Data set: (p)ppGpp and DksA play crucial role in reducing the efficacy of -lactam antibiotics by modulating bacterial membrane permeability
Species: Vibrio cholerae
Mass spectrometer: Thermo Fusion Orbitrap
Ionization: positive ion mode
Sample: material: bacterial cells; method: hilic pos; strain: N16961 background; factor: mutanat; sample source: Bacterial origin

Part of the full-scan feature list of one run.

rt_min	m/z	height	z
7.50	356.856	3.1e4	-
7.50	153.063	2.5e4	-
7.50	284.889	2.3e4	-
7.50	218.917	2.1e4	-
7.50	220.941	1.6e4	-
7.50	284.863	1.3e4	-
7.50	560.798	1.2e4	-
7.53	308.850	4.7e4	-
7.53	242.879	4.0e4	-
7.53	306.858	2.3e4	-
7.53	282.897	1.9e4	-
7.53	300.837	1.8e4	-
7.53	138.938	1.6e4	-
7.53	372.830	1.3e4	-
7.53	408.807	1.3e4	-
7.53	470.807	1.1e4	-
7.53	274.274	1.1e4	-
7.53	366.809	9.7e3	-
7.53	108.056	7.4e3	-
7.53	220.915	7.2e3	-
7.53	268.864	6.9e3	-
7.53	558.831	6.6e3	-
7.53	554.790	6.2e3	-
7.56	266.866	5.5e4	-
7.56	324.824	3.3e4	-
7.56	202.886	1.9e4	-
7.56	260.845	1.7e4	-
7.56	350.848	1.6e4	-
7.56	358.980	1.4e4	-
7.56	271.131	1.3e4	-
7.56	302.834	1.1e4	-
7.56	382.783	1.0e4	-
7.56	238.863	9.9e3	-
7.56	384.780	8.6e3	-
7.56	364.817	8.6e3	-
7.56	262.842	8.4e3	-
7.56	386.825	8.4e3	-
7.56	243.027	8.3e3	-
7.56	169.037	8.1e3	-
7.56	318.803	7.9e3	-
7.56	366.822	7.2e3	-
7.56	242.905	7.0e3	-
7.56	227.223	6.3e3	-
7.56	544.740	5.1e3	-
7.56	222.889	5.0e3	-
7.59	200.894	3.8e4	-
7.59	258.853	3.3e4	-
7.59	162.900	3.3e4	-
7.59	96.922	2.6e4	-
7.59	340.798	2.0e4	-
7.59	326.822	1.4e4	-
7.59	260.850	1.1e4	-
7.59	398.757	9.0e3	-
7.59	364.843	8.7e3	-
7.59	340.856	8.7e3	-
7.59	400.754	7.7e3	-
7.59	302.842	6.8e3	-
7.59	202.892	6.3e3	-
7.59	460.757	5.6e3	-
7.59	196.870	5.6e3	-
7.59	236.884	5.5e3	-
7.62	203.223	4.5e4	-
7.62	74.097	4.1e4	-
7.62	215.223	2.4e4	-
7.62	188.176	1.6e4	-
7.62	132.102	1.5e4	-
7.62	300.863	1.4e4	-
7.62	473.265	1.3e4	-
7.62	278.816	1.2e4	-
7.62	98.919	1.1e4	-
7.62	336.774	9.2e3	-
7.62	322.832	7.8e3	-
7.62	486.781	7.5e3	-
7.62	380.791	6.8e3	-
7.62	424.781	6.3e3	-
7.62	302.861	5.8e3	-
7.62	376.793	5.7e3	-
7.62	284.838	5.2e3	-
7.65	316.811	1.6e4	-
7.65	334.777	1.1e4	-
7.65	334.782	9.9e3	-
7.65	276.824	9.4e3	-
7.65	414.731	7.6e3	-
7.65	318.816	7.2e3	-
7.65	522.758	7.0e3	-
7.65	356.830	6.9e3	-
7.65	382.796	6.5e3	-
7.65	268.805	6.2e3	-
7.65	416.728	6.0e3	-
7.68	180.904	2.8e4	-
7.68	282.840	2.7e4	-
7.68	415.212	2.3e4	1
7.68	158.922	1.9e4	-
7.68	276.819	1.8e4	-
7.68	127.123	1.7e4	-
7.68	131.118	1.5e4	-
7.68	352.748	1.4e4	-
7.68	148.060	1.4e4	-
7.68	254.836	1.3e4	-
7.68	342.796	8.9e3	-
7.68	210.847	7.2e3	-
7.68	502.755	7.1e3	-
7.68	289.141	6.5e3	-
7.68	576.688	6.4e3	-
7.68	344.266	5.7e3	-
7.68	247.165	5.6e3	-
7.68	338.806	5.1e3	-
7.71	118.086	2.0e4	-
7.71	218.860	1.8e4	-
7.71	138.066	1.2e4	-
7.71	261.037	1.1e4	-
7.71	358.770	7.4e3	-
7.71	602.711	7.0e3	-
7.71	402.798	5.3e3	-
7.71	354.746	5.2e3	-
7.74	111.055	1.5e4	-
7.74	332.785	1.4e4	-
7.74	234.891	1.2e4	-
7.74	83.061	9.7e3	-
7.74	236.831	6.8e3	-
7.74	564.755	5.2e3	-
7.74	372.804	5.1e3	-
7.77	194.118	4.0e4	-
7.77	74.060	2.4e4	-
7.77	274.827	2.2e4	-
7.77	152.888	9.6e3	-
7.77	320.975	8.7e3	-
7.77	554.706	6.5e3	-
7.77	394.746	6.4e3	-
7.77	212.844	5.8e3	-
7.77	538.163	5.4e3	-
7.77	344.735	5.1e3	-
7.80	393.286	5.1e4	-
7.80	432.238	4.0e4	-
7.80	292.793	1.7e4	-
7.80	294.790	1.4e4	-
7.80	350.751	1.3e4	-
7.80	356.772	1.3e4	-
7.80	316.837	1.1e4	-
7.80	286.777	9.6e3	-
7.80	370.720	7.2e3	-
7.80	538.732	6.6e3	-
7.80	116.053	6.1e3	-
7.80	424.684	5.5e3	-
7.80	652.618	5.5e3	-
7.80	110.071	5.4e3	-
7.80	514.705	5.0e3	-
7.80	440.755	5.0e3	-
7.83	141.139	2.2e4	-
7.83	216.868	2.1e4	-
7.83	298.814	1.7e4	-
7.83	112.051	1.5e4	-
7.83	203.081	8.5e3	-
7.83	256.834	6.5e3	-
7.83	594.659	6.1e3	-
7.83	312.795	6.1e3	-
7.83	399.145	5.9e3	-
7.83	392.767	5.8e3	-
7.86	376.260	9.3e3	-
7.86	418.773	8.0e3	-
7.86	195.122	7.2e3	-
7.89	115.095	4.7e4	-
7.89	174.160	1.3e4	-
7.89	366.725	1.2e4	-
7.89	276.253	1.1e4	-
7.89	350.756	1.0e4	-
7.92	171.149	5.4e4	-
7.92	196.878	3.6e4	-
7.92	90.055	1.1e4	-
7.92	433.242	1.1e4	-
7.92	530.679	5.7e3	-
7.92	432.702	5.5e3	-
7.95	136.062	3.9e4	-
7.95	156.077	2.3e4	-
7.95	278.064	7.1e3	-
7.95	404.699	6.3e3	-
7.95	580.729	5.4e3	-
7.95	466.682	5.1e3	-
7.97	122.081	5.8e4	1
7.97	94.930	5.2e4	-
7.97	348.759	1.1e4	-
7.97	328.769	9.4e3	-
7.97	392.749	7.8e3	-
7.97	468.679	7.3e3	-
7.97	592.662	5.6e3	-
7.97	380.673	5.3e3	-
7.97	86.097	5.1e3	-
8.00	234.834	1.7e4	-
8.00	360.709	6.7e3	-
8.00	176.894	5.6e3	-
8.00	315.212	5.1e3	-
8.03	89.107	5.2e4	-
8.03	263.249	8.5e3	-
8.03	330.766	7.4e3	-
8.03	195.122	7.0e3	-
8.03	487.219	5.1e3	-
8.06	184.144	1.5e4	-
8.06	133.134	1.1e4	-
8.06	302.746	6.7e3	-
8.09	368.722	1.2e4	-
8.09	284.779	9.6e3	-
8.09	372.746	9.3e3	-
8.09	332.811	8.5e3	-
8.09	355.011	5.2e3	-
8.12	228.818	1.2e4	-
8.12	410.720	8.4e3	-
8.15	226.821	1.6e4	-
8.15	270.810	1.4e4	-
8.15	346.741	9.1e3	-
8.15	214.850	8.2e3	-
8.15	272.808	6.1e3	-
8.15	444.653	5.3e3	-
8.18	304.743	9.6e3	-
8.18	408.741	6.1e3	-
8.18	568.635	5.9e3	-
8.18	268.104	5.8e3	-
8.18	542.611	5.4e3	-
8.21	408.723	7.8e3	-
8.21	306.787	7.7e3	-
8.21	306.740	6.5e3	-
8.21	390.770	6.2e3	-
8.21	494.703	5.5e3	-
8.24	292.798	9.4e3	-
8.24	289.237	8.3e3	-
8.24	198.876	7.4e3	-
8.24	546.653	7.3e3	-
8.24	221.138	6.3e3	-
8.24	113.071	5.5e3	-
8.24	115.050	5.3e3	-
8.24	331.045	5.2e3	-
8.24	504.655	5.2e3	-
8.24	312.762	5.1e3	-
8.27	364.733	1.1e4	-
8.27	442.655	7.4e3	-
8.27	274.246	6.6e3	-
8.27	388.720	5.3e3	-
8.30	298.993	9.5e3	-
8.30	334.790	7.4e3	-
8.30	255.243	6.8e3	-
8.30	438.897	6.5e3	-
8.33	195.122	5.9e3	-
8.33	248.186	5.2e3	-
8.36	406.744	7.5e3	-
8.36	252.863	5.5e3	-
8.36	466.681	5.3e3	-
8.39	297.058	1.0e4	-
8.39	102.055	7.3e3	-
8.39	134.081	5.4e3	-
8.39	394.347	5.2e3	-
8.42	212.852	3.8e4	-
8.42	133.097	3.2e4	-
8.42	116.071	2.6e4	-
8.42	115.087	1.2e4	-
8.42	112.076	5.9e3	-
8.42	104.079	5.8e3	-
8.45	72.081	7.5e4	-
8.45	308.767	1.8e4	-
8.45	394.289	1.3e4	-
8.45	242.284	7.5e3	-
8.45	308.784	5.6e3	-
8.48	382.699	1.3e4	-
8.48	466.141	5.3e3	-
8.51	191.128	5.2e3	-
8.54	130.086	4.4e4	-
8.54	296.957	1.2e4	-
8.54	99.092	1.1e4	-
8.54	280.983	1.0e4	-
8.54	203.081	6.9e3	-
8.54	223.025	5.1e3	-
8.57	102.091	3.8e4	-
8.57	84.081	2.7e4	-
8.57	336.949	9.7e3	-
8.57	354.916	7.5e3	-
8.57	129.102	7.2e3	-
8.57	360.978	6.5e3	-
8.57	207.051	6.0e3	-
8.60	191.139	1.6e4	-
8.60	128.071	1.5e4	-
8.60	263.249	1.0e4	-
8.60	189.160	5.2e3	-
8.62	130.098	5.3e4	-
8.62	127.098	2.0e4	-
8.62	70.065	1.1e4	-
8.62	112.087	9.1e3	-
8.62	213.075	6.6e3	-
8.65	344.743	9.5e3	-
8.65	304.748	8.6e3	-
8.65	252.181	7.9e3	-
8.65	416.915	7.2e3	-
8.71	310.764	1.6e4	-
8.71	684.203	6.7e3	-
8.74	508.679	5.8e3	-
8.74	336.788	5.1e3	-
8.77	175.133	1.1e4	-
8.77	195.123	1.0e4	-
8.80	263.250	9.1e3	-
8.80	248.781	6.7e3	-
8.83	378.681	6.7e3	-
8.89	174.896	2.8e4	-
8.89	176.093	6.2e3	-
8.89	454.871	5.8e3	-
8.92	115.095	5.4e4	-
8.92	234.134	6.3e3	-
8.98	101.096	7.5e3	-
8.98	380.707	7.0e3	-
8.98	282.279	6.4e3	-
8.98	611.185	5.9e3	-
8.98	167.048	5.1e3	-
8.98	469.277	5.0e3	-
9.01	388.342	6.6e3	-
9.04	288.782	8.3e3	-
9.04	374.744	6.6e3	-
9.04	213.207	5.8e3	-
9.07	210.170	2.6e4	-
9.07	572.677	6.6e3	-
9.07	251.981	6.2e3	-
9.10	270.829	7.6e3	-
9.10	315.253	5.6e3	-
9.13	306.243	6.1e3	-
9.13	520.629	5.8e3	-
9.13	418.676	5.3e3	-
9.16	436.647	6.2e3	-
9.19	484.254	6.8e3	-
9.22	286.784	1.2e4	-
9.27	362.714	8.3e3	-
9.27	386.694	8.2e3	-
9.27	125.107	6.1e3	-
9.30	94.930	5.8e4	-
9.30	223.097	5.3e3	-
9.30	152.128	5.0e3	-
9.33	86.097	6.5e3	-
9.33	351.330	5.9e3	-
9.33	558.585	5.5e3	-
9.39	450.721	5.9e3	-
9.39	468.679	5.2e3	-
9.39	315.212	5.1e3	-
9.45	103.075	7.1e4	-
9.45	392.652	6.7e3	-
9.45	394.347	6.2e3	-
9.45	544.656	6.1e3	-
9.51	213.847	5.3e3	-
9.54	384.696	1.5e4	-
9.54	336.788	5.5e3	-
9.54	188.128	5.2e3	-
9.57	360.717	8.4e3	-
9.57	420.673	6.1e3	-
9.60	172.851	6.7e3	-
9.63	98.071	7.6e3	-
9.66	584.609	5.9e3	-
9.69	322.761	5.3e3	-
9.75	203.081	8.6e3	-
9.75	200.128	5.2e3	-
9.78	75.055	6.2e3	-
9.81	276.253	7.4e3	-
9.84	137.046	1.3e4	-
9.84	203.086	1.0e4	-
9.87	380.672	5.2e3	-
9.92	306.774	1.4e4	-
9.92	394.655	5.6e3	-
9.95	175.133	1.1e4	-
9.98	84.045	5.3e3	-
10.01	94.065	2.2e4	-
10.01	290.800	1.7e4	-
10.04	218.943	5.6e3	-
10.07	117.139	1.2e4	-
10.07	188.176	1.1e4	-
10.07	324.711	6.6e3	-
10.10	326.738	1.6e4	-
10.10	458.629	8.4e3	-
10.13	276.253	7.8e3	-
10.13	494.606	5.8e3	-
10.16	308.772	8.0e3	-
10.16	408.626	5.6e3	-
10.16	294.291	5.1e3	-
10.19	388.720	6.5e3	-
10.19	236.831	6.4e3	-
10.19	248.186	5.7e3	-
10.19	188.128	5.2e3	-
10.22	468.582	7.6e3	-
10.22	534.703	5.7e3	-
10.25	302.746	6.4e3	-
10.25	227.201	5.4e3	-
10.28	402.668	7.0e3	-
10.31	232.842	1.2e4	-
10.34	484.653	6.8e3	-
10.34	75.055	5.6e3	-
10.34	218.943	5.1e3	-
10.37	378.675	6.7e3	-
10.37	500.627	5.4e3	-
10.37	472.577	5.2e3	-
10.40	382.705	5.8e3	-
10.43	355.012	6.4e3	-
10.46	450.721	5.6e3	-
10.46	586.654	5.2e3	-
10.49	366.731	7.9e3	-
10.49	414.618	5.3e3	-
10.49	454.605	5.3e3	-
10.52	149.023	4.1e4	1
10.52	374.686	6.5e3	-
10.52	348.785	5.6e3	-
